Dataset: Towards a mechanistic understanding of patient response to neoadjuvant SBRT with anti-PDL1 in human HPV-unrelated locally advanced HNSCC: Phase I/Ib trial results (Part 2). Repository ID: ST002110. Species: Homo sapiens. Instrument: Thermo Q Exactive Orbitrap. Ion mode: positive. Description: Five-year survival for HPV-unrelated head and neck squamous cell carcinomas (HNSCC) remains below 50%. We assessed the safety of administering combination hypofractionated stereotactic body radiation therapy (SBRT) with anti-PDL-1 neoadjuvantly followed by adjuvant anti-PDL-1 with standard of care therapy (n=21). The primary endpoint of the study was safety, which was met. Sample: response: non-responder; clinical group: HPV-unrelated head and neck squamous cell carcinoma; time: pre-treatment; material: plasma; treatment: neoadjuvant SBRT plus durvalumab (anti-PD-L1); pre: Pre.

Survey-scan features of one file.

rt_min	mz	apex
1.74	156.102	6.8e4
1.74	95.060	6.2e4
1.74	354.284	6.0e4
1.74	203.994	4.6e4
1.74	125.529	4.3e4
1.74	166.004	3.6e4
1.74	94.065	3.4e4
1.74	295.128	3.6e5
1.74	333.115	3.5e5
1.74	201.008	3.1e5
1.74	218.978	2.1e5
1.74	158.117	1.7e5
1.74	314.180	1.4e5
1.74	187.096	1.3e5
1.74	167.107	9.3e4
1.74	188.978	7.4e4
1.74	397.071	6.7e4
1.74	169.086	6.4e4
1.74	112.518	6.1e4
1.74	152.071	5.9e4
1.74	113.060	5.2e4
1.74	224.988	5.2e4
1.74	219.976	5.1e4
1.74	166.999	3.7e4
1.74	182.017	3.4e4
1.75	402.233	3.7e5
1.75	135.101	2.9e5
1.75	192.105	2.5e5
1.75	358.207	2.3e5
1.75	400.217	2.2e5
1.75	190.050	9.5e4
1.75	143.107	8.6e4
1.75	115.075	6.5e4
1.75	390.139	6.4e4
1.75	139.087	6.4e4
1.75	155.107	6.3e4
1.75	155.994	6.0e4
1.75	116.524	5.9e4
1.75	182.012	4.7e4
1.75	164.067	4.4e4
1.75	151.112	4.3e4
1.75	151.075	3.7e4
1.75	128.107	1.4e5
1.75	130.159	1.2e5
1.75	344.206	1.2e5
1.75	110.522	1.1e5
1.75	224.011	5.9e4
1.76	737.953	1.8e5
1.76	460.238	1.8e5
1.76	98.096	5.2e4
1.77	737.619	3.4e5
1.77	190.089	2.7e5
1.77	260.185	3.6e5
1.77	197.128	1.7e5
1.77	91.054	1.5e5
1.78	453.343	3.0e5
1.78	803.165	1.9e5
1.78	112.519	1.7e5
1.78	965.826	9.8e4
1.78	171.138	2.0e5
1.78	881.848	9.4e4
1.79	409.178	3.7e5
1.79	959.435	1.2e5
1.79	330.227	1.1e5
1.79	185.165	2.0e5
1.79	85.078	1.6e5
1.79	589.301	1.4e5
1.79	213.141	1.1e5
1.80	183.101	8.2e4
1.80	113.096	7.2e4
1.80	257.167	1.6e5
1.80	204.105	1.5e5
1.80	132.035	1.1e5
1.80	149.117	8.6e4
1.81	211.144	3.3e5
1.81	73.065	9.1e4
1.81	227.127	6.4e4
1.81	139.075	5.1e4
1.81	143.959	5.0e4
1.82	358.116	1.3e5
1.82	93.037	1.2e5
1.82	98.961	9.5e4
1.82	169.086	6.3e4
1.82	123.080	6.0e4
1.82	136.087	6.0e4
1.82	185.153	5.3e4
1.82	103.095	4.2e4
1.82	386.061	3.1e5
1.82	112.519	2.7e5
1.82	172.133	2.7e5
1.82	94.045	2.4e5
1.82	344.137	2.2e5
1.82	300.216	1.6e5
1.82	100.513	1.2e5
1.82	169.122	1.1e5
1.82	122.547	9.8e4
1.82	344.014	9.4e4
1.82	299.148	7.6e4
1.82	119.014	6.9e4
1.82	350.015	6.7e4
1.82	185.007	6.2e4
1.82	224.988	5.8e4
1.82	194.117	5.3e4
1.82	97.065	5.1e4
1.82	302.019	4.9e4
1.82	132.957	4.8e4
1.82	132.102	4.5e4
1.82	133.101	3.6e4
1.83	213.983	2.2e5
1.83	346.066	2.1e5
1.83	178.991	1.8e5
1.83	186.221	9.7e4
1.83	177.102	9.5e4
1.83	349.007	8.9e4
1.83	190.979	8.8e4
1.83	336.217	8.6e4
1.83	165.091	8.6e4
1.83	130.086	7.8e4
1.83	135.080	7.4e4
1.83	188.978	7.4e4
1.83	168.999	6.5e4
1.83	142.984	6.1e4
1.83	331.128	5.9e4
1.83	164.067	5.9e4
1.83	378.041	5.3e4
1.83	123.055	4.5e4
1.83	85.028	3.7e4
1.83	271.165	2.5e5
1.83	196.060	2.4e5
1.83	121.028	2.3e5
1.83	165.031	5.5e4
1.83	112.967	5.2e4
1.83	391.284	4.7e4
1.83	195.138	4.6e4
1.84	226.012	3.5e5
1.84	227.010	3.2e5
1.84	217.979	3.2e5
1.84	124.087	3.0e5
1.84	520.340	2.5e5
1.84	74.096	2.5e5
1.84	181.988	2.2e5
1.84	560.306	2.0e5
1.84	110.522	1.8e5
1.84	216.016	1.8e5
1.84	228.007	1.7e5
1.84	270.040	1.7e5
1.84	184.547	1.6e5
1.84	139.018	1.5e5
1.84	160.984	1.5e5
1.84	269.042	1.5e5
1.84	380.255	1.4e5
1.84	138.995	1.3e5
1.84	464.191	1.3e5
1.84	69.045	1.2e5
1.84	182.022	1.2e5
1.84	209.013	1.1e5
1.84	120.025	1.0e5
1.84	186.987	1.0e5
1.84	182.012	1.0e5
1.84	219.976	1.0e5
1.84	113.071	9.7e4
1.84	271.237	9.7e4
1.84	224.011	9.5e4
1.84	267.042	9.1e4
1.84	237.020	9.1e4
1.84	116.524	8.9e4
1.84	177.952	8.9e4
1.84	166.991	8.7e4
1.84	85.067	8.7e4
1.84	122.096	8.6e4
1.84	187.096	8.3e4
1.84	135.117	7.8e4
1.84	718.781	7.7e4
1.84	153.091	7.4e4
1.84	116.070	7.3e4
1.84	165.983	7.2e4
1.84	116.107	7.1e4
1.84	178.949	7.1e4
1.84	86.096	7.0e4
1.84	212.986	6.9e4
1.84	184.017	6.8e4
1.84	86.060	6.8e4
1.84	102.055	6.7e4
1.84	271.038	6.7e4
1.84	182.962	6.6e4
1.84	175.034	6.2e4
1.84	109.101	6.2e4
1.84	208.039	6.2e4
1.84	104.070	6.1e4
1.84	171.959	6.1e4
1.84	241.179	5.7e4
1.84	192.976	5.6e4
1.84	85.087	5.5e4
1.84	190.050	5.4e4
1.84	125.096	5.4e4
1.84	125.071	5.2e4
1.84	101.060	5.1e4
1.84	99.959	4.9e4
1.84	136.112	4.8e4
1.84	354.285	4.8e4
